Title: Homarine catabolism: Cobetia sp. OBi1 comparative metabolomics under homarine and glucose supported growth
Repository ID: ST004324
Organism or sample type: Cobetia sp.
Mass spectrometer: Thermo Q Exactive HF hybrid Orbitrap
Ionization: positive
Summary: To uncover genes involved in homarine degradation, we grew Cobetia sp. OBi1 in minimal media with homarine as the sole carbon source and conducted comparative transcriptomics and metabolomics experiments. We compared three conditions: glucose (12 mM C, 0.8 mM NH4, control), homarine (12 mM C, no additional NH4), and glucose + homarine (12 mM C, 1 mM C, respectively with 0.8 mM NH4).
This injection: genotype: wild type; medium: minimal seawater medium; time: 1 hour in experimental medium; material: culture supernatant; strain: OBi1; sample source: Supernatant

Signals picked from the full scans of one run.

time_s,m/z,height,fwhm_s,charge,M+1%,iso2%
525,191.054,5.5e5,14,-,-,-
525,152.046,3.5e5,15,1,6,7
525,407.171,1.6e5,13,-,-,-
528,171.068,1.7e5,15,1,9,-
529,224.128,3.9e5,17,1,12,-
539,61.040,3.2e5,6,-,-,-
540,116.071,3.9e5,15,1,6,-
540,255.101,2.4e5,146,-,-,-
541,123.115,6.6e6,15,1,6,-
541,122.109,1.6e6,14,-,-,-
541,161.092,1.3e6,14,1,7,-
541,121.102,3.9e5,15,-,-,-
541,144.066,2.7e5,15,1,7,-
541,361.214,2.0e5,15,1,21,-
542,77.110,4.6e5,15,-,-,-
542,183.074,1.7e5,17,-,-,-
547,194.118,5.8e5,20,1,12,-
551,124.087,3.6e5,29,-,-,-
559,60.045,2.8e5,33,-,-,-
562,60.065,4.6e5,6,-,-,-
562,72.082,3.1e5,45,-,-,-
563,162.076,1.7e5,11,-,-,-
564,261.088,1.4e6,270,-,-,-
564,114.092,2.3e5,62,-,-,-
565,277.062,5.7e5,184,1,9,-
565,100.076,2.6e5,73,-,-,-
566,144.079,7.6e5,15,-,-,-
566,60.065,4.6e5,9,-,-,-
566,145.086,3.9e5,15,-,-,-
567,61.040,3.8e5,35,-,-,-
567,86.061,3.2e5,42,-,-,-
567,201.135,2.5e5,15,-,-,-
568,104.071,3.4e6,235,-,-,-
568,97.077,1.4e6,15,1,9,-
568,62.061,9.4e5,409,-,-,-
568,60.045,3.1e5,8,-,-,-
568,219.134,2.5e5,13,-,-,-
569,143.082,1.1e8,15,1,7,-
569,234.077,4.3e5,143,-,-,-
569,451.116,2.9e5,13,-,-,-
571,130.047,1.3e6,16,1,2,5
571,71.061,2.1e5,112,-,-,-
572,105.075,1.6e5,106,-,-,-
575,89.035,2.2e5,15,-,-,-
579,106.087,1.5e6,23,-,-,-
579,113.108,3.8e5,78,-,-,-
581,61.040,3.7e5,27,-,-,-
581,86.061,3.1e5,12,-,-,-
581,120.066,1.6e5,12,-,-,-
587,70.066,1.6e5,42,-,-,-
588,60.045,2.6e5,6,-,-,-
591,86.061,3.0e5,20,-,-,-
592,124.087,3.0e5,63,-,-,-
594,60.045,2.6e5,6,-,-,-
608,72.082,2.4e5,22,-,-,-
612,86.061,2.7e5,36,-,-,-
614,111.092,2.2e5,17,-,-,-
616,61.040,3.2e5,9,-,-,-
616,60.045,3.0e5,13,-,-,-
619,141.001,1.7e5,48,-,-,-
625,111.069,5.7e5,44,-,-,-
626,157.074,1.9e6,44,1,7,-
628,61.040,3.3e5,17,-,-,-
629,72.082,2.1e5,10,-,-,-
631,60.045,3.0e5,12,-,-,-
631,111.092,1.7e5,7,-,-,-
635,106.087,2.0e5,148,-,-,-
635,111.092,1.9e5,4,-,-,-
635,141.066,1.9e5,13,-,-,-
636,124.040,6.5e5,15,1,6,-
637,90.056,1.7e5,21,-,-,-
639,93.074,3.4e6,19,1,3,-
640,61.040,2.7e5,5,-,-,-
640,161.092,2.2e5,15,1,8,-
642,84.045,1.8e5,11,-,-,-
643,353.056,3.4e6,20,-,-,-
643,147.077,1.3e6,19,1,6,-
643,130.050,7.5e5,19,1,6,-
643,431.033,4.1e5,20,1,13,-
643,375.038,3.4e5,21,-,-,-
644,64.017,2.2e5,100,-,-,-
646,354.060,3.6e5,19,-,-,-
649,72.082,3.6e5,34,1,4,-
649,112.062,2.6e5,11,-,-,-
649,70.066,1.8e5,33,-,-,-
650,61.040,3.5e5,9,-,-,-
650,100.076,2.3e5,30,-,-,-
650,71.061,1.8e5,57,-,-,-
650,75.101,1.7e5,6,-,-,-
651,86.061,2.2e5,26,-,-,-
654,61.040,3.5e5,24,-,-,-
654,60.045,3.3e5,28,-,-,-
655,141.001,2.3e5,33,1,9,6
656,100.076,2.4e5,64,-,-,-
659,367.095,2.9e6,546,1,6,-
659,130.159,5.2e5,169,-,-,-
661,64.017,2.5e5,30,-,-,-
663,159.077,6.5e6,14,1,7,1
663,60.058,1.6e5,101,-,-,-
664,129.066,1.9e5,16,-,-,-
